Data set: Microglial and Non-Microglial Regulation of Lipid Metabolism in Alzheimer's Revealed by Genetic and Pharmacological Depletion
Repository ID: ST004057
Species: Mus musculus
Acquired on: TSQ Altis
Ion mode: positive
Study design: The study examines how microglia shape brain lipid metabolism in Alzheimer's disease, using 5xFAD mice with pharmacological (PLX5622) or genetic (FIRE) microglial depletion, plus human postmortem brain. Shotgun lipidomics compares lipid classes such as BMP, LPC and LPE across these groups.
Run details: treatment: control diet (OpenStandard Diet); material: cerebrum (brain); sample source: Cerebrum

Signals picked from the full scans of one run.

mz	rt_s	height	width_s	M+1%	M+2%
705.7	323	2.8e5	6	-	-
887.0	323	2.4e5	5	-	-
957.0	323	1.8e5	10	-	-
935.1	323	1.5e5	5	-	-
931.0	324	2.2e5	10	-	-
865.2	324	2.0e5	9	-	-
627.2	325	7.5e5	5	-	-
884.3	325	3.5e5	3	-	-
844.0	325	2.2e5	5	-	-
920.8	325	2.2e5	18	-	-
986.1	325	2.0e5	13	-	-
979.5	325	2.0e5	7	-	-
684.9	325	3.0e5	8	-	-
940.8	325	3.0e5	63	-	-
984.1	325	1.8e5	7	-	-
876.2	325	1.5e5	9	-	-
825.7	326	9.1e5	3	-	-
674.8	326	4.4e5	8	-	-
966.9	326	3.2e5	6	-	-
967.8	326	3.2e5	15	81	-
890.8	326	2.8e5	18	89	-
987.7	326	2.5e5	24	-	-
986.8	326	2.2e5	43	-	-
977.0	326	2.0e5	16	-	-
977.6	326	1.9e5	12	-	-
919.2	326	1.8e5	6	-	-
657.7	327	3.6e5	6	-	-
609.3	327	3.4e5	22	-	-
970.0	327	3.0e5	19	-	-
893.4	327	2.6e5	12	-	-
917.2	327	1.7e5	9	-	-
955.1	327	1.7e5	7	-	-
624.7	328	4.1e5	14	-	-
882.7	328	2.8e5	49	-	-
932.4	328	2.3e5	26	-	-
868.2	328	2.2e5	13	-	-
614.5	329	7.4e5	3	-	-
880.6	329	2.4e5	42	-	-
677.0	329	2.3e5	30	-	-
871.1	329	2.2e5	16	-	-
667.8	329	2.1e5	31	-	-
927.1	329	1.6e5	14	-	-
748.3	329	3.7e5	18	-	-
953.7	329	2.5e5	22	-	-
677.9	329	1.9e5	6	-	-
963.2	329	1.6e5	14	-	-
877.1	330	2.5e5	6	-	-
889.7	330	2.4e5	6	-	-
978.9	330	1.9e5	14	-	-
929.1	330	1.9e5	11	-	-
870.7	331	7.5e5	3	-	-
749.1	331	3.8e5	6	-	-
872.5	331	2.6e5	11	-	-
895.8	332	7.3e5	3	-	-
995.7	332	2.6e5	9	-	-
985.7	332	2.5e5	18	-	-
980.9	332	2.0e5	14	-	-
862.5	333	6.3e5	5	-	-
957.8	333	2.7e5	318	74	-
949.2	333	1.7e5	4	-	-
935.9	333	1.7e5	23	-	-
938.7	333	3.1e5	42	-	-
997.4	333	2.3e5	10	-	-
937.1	333	1.8e5	16	-	-
674.0	334	4.8e5	6	-	-
889.7	334	3.8e5	30	-	-
869.5	334	3.5e5	9	-	-
853.4	334	3.1e5	2	-	-
973.4	334	2.9e5	14	-	-
890.1	334	2.7e5	4	-	-
961.0	334	1.7e5	15	-	-
971.2	335	2.5e5	7	-	-
706.2	335	2.4e5	6	-	-
641.7	335	1.9e5	6	-	-
654.9	335	1.5e5	10	-	-
930.2	335	1.4e5	18	-	-
872.1	336	2.7e5	6	-	-
951.7	336	2.4e5	52	-	-
727.3	336	2.3e5	5	-	-
938.0	336	2.0e5	11	-	-
635.8	336	2.0e5	13	-	-
875.2	336	2.0e5	6	-	-
922.3	336	1.7e5	6	-	-
918.7	337	3.5e5	4	-	-
990.9	337	2.5e5	30	-	-
961.6	337	2.3e5	26	83	-
923.2	337	2.3e5	34	-	-
925.3	337	2.1e5	19	-	-
672.2	337	2.0e5	10	-	-
963.6	337	3.0e5	25	-	-
965.2	337	2.8e5	18	-	-
866.5	337	2.7e5	22	-	-
985.3	337	2.1e5	11	-	-
928.2	337	2.1e5	12	-	-
884.4	337	2.1e5	6	-	-
894.7	338	5.4e5	5	-	-
698.6	338	2.6e5	22	-	-
856.3	338	2.3e5	16	-	-
665.8	338	2.3e5	6	-	-
640.1	338	1.9e5	22	-	-
610.1	338	1.8e5	14	-	-
636.9	338	1.8e5	5	-	-
976.0	338	1.6e5	9	-	-
655.8	338	1.6e5	8	-	-
936.5	339	2.3e5	31	-	-
652.6	340	5.0e5	11	-	-
992.4	340	3.3e5	11	-	-
922.6	340	2.6e5	8	-	-
651.8	340	2.5e5	2	-	-
716.9	341	3.5e5	10	-	-
749.1	341	3.2e5	6	-	-
875.5	341	3.0e5	6	-	-
954.7	341	2.0e5	22	-	-
685.8	341	4.2e5	11	-	-
729.1	341	2.5e5	12	-	-
872.4	341	2.1e5	15	-	-
907.8	341	1.7e5	10	-	-
728.0	341	1.6e5	9	-	-
971.0	342	4.8e5	6	-	-
972.8	342	2.6e5	39	-	-
952.8	342	2.4e5	29	-	-
887.9	342	2.4e5	4	-	-
995.4	342	1.6e5	8	-	-
965.7	343	3.4e5	9	76	-
896.6	343	2.8e5	312	-	-
863.9	343	2.3e5	15	-	-
920.6	343	1.9e5	30	-	-
910.0	343	1.9e5	10	-	-
876.1	343	1.7e5	6	-	-
981.9	344	3.2e5	8	83	-
619.2	344	2.7e5	6	-	-
895.0	344	2.6e5	27	-	-
998.2	344	2.1e5	26	-	-
931.4	344	2.1e5	16	-	-
934.1	344	1.8e5	12	-	-
891.7	345	2.3e5	24	-	-
975.0	345	2.3e5	13	-	-
909.0	345	2.0e5	31	-	-
992.0	345	2.0e5	26	-	-
921.9	345	2.4e5	26	-	-
910.6	345	2.0e5	12	-	-
980.5	345	1.8e5	32	-	-
933.0	345	1.8e5	6	-	-
651.8	346	3.0e5	3	-	-
926.0	346	2.3e5	15	-	-
924.2	346	2.2e5	14	-	-
862.3	346	2.1e5	11	-	-
878.1	346	2.0e5	15	-	-
954.4	346	1.7e5	20	-	-
997.3	347	2.3e5	6	-	-
976.7	347	2.0e5	12	-	-
980.9	347	1.9e5	26	-	-
748.6	348	7.8e5	10	-	-
643.2	348	4.4e5	6	-	-
953.9	348	2.7e5	14	-	-
907.5	348	2.1e5	16	-	-
657.5	349	1.1e6	7	-	-
850.7	349	8.9e5	6	-	-
939.1	349	2.9e5	24	65	-
941.3	349	2.5e5	13	-	-
664.5	349	2.2e5	14	-	-
978.2	349	1.7e5	18	-	-
858.6	349	8.0e5	4	-	-
639.8	349	3.2e5	6	-	-
912.3	349	2.6e5	6	-	-
882.0	349	2.5e5	14	-	-
705.1	349	2.3e5	6	-	-
963.2	349	1.7e5	6	-	-
622.5	350	3.2e5	22	-	-
892.5	350	2.9e5	10	-	-
881.7	350	2.6e5	18	-	-
877.1	350	1.9e5	9	-	-
955.1	351	2.6e5	17	96	-
934.6	351	2.3e5	47	-	-
990.5	351	2.2e5	8	-	-
655.2	351	2.0e5	8	-	-
950.2	351	1.7e5	12	-	-
988.3	351	1.5e5	14	-	-
729.3	352	3.7e5	7	-	-
748.0	352	3.6e5	21	-	-
720.0	352	3.1e5	5	-	-
897.3	352	2.8e5	6	-	-
943.0	352	2.7e5	7	-	-
926.8	352	2.6e5	32	-	-
992.9	352	2.1e5	38	-	-
879.3	352	2.0e5	14	-	-
918.4	352	1.9e5	14	-	-
905.7	353	2.2e5	30	-	-
957.5	353	1.9e5	10	-	-
976.4	353	1.6e5	7	-	-
876.2	353	1.6e5	6	-	-
911.7	354	3.2e5	25	-	-
984.5	354	2.0e5	22	-	-
960.2	354	1.8e5	6	-	-
880.4	354	3.9e5	8	-	-
960.9	354	3.8e5	8	-	-
641.2	354	3.2e5	10	-	-
979.5	354	2.1e5	10	-	-
994.8	355	3.3e5	28	95	-
969.9	355	2.9e5	20	-	-
